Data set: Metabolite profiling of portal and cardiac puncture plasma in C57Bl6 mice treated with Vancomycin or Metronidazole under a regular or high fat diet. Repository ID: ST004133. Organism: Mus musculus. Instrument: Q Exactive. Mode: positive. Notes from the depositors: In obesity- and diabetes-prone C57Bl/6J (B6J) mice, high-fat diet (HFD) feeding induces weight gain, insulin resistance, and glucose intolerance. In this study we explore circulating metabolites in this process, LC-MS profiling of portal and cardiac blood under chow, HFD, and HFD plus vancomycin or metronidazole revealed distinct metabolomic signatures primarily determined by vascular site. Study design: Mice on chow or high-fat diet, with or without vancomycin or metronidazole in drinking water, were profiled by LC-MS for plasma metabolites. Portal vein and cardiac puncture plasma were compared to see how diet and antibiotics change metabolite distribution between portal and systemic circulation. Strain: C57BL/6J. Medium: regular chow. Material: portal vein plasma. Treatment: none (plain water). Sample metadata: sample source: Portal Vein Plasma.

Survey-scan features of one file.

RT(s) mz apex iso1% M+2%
105 255.194 2.8e5 - -
106 371.276 1.9e6 22 -
106 364.230 1.4e6 - -
106 378.209 1.2e6 - -
106 341.229 8.4e5 - -
106 347.204 8.3e5 - -
106 418.276 8.3e5 - -
106 156.137 7.4e5 - -
106 242.173 6.3e5 - -
106 157.121 5.2e5 - -
106 423.196 4.8e5 - -
106 290.157 4.8e5 - -
106 253.178 4.7e5 - -
106 374.178 4.2e5 - -
106 413.214 3.7e5 - -
106 263.162 3.5e5 - -
106 780.612 3.3e5 - -
106 330.224 3.2e5 - -
106 348.162 2.8e5 - -
106 205.142 2.5e5 - -
106 276.215 2.0e6 18 -
106 304.173 1.4e6 - -
106 564.370 1.1e6 36 -
106 273.204 1.0e6 - -
106 375.235 8.0e5 - -
106 242.181 6.8e5 - -
106 152.106 5.2e5 - -
106 470.241 3.1e5 - -
106 339.214 3.0e5 - -
106 174.148 2.9e5 - -
106 238.150 2.2e5 - -
106 447.256 2.3e6 18 -
106 332.204 2.2e6 19 -
106 327.214 1.3e6 - -
106 550.356 1.1e6 37 -
106 392.261 9.0e5 - -
106 389.250 8.6e5 - -
106 416.225 7.7e5 - -
106 268.152 7.1e5 - -
106 272.184 6.8e5 - -
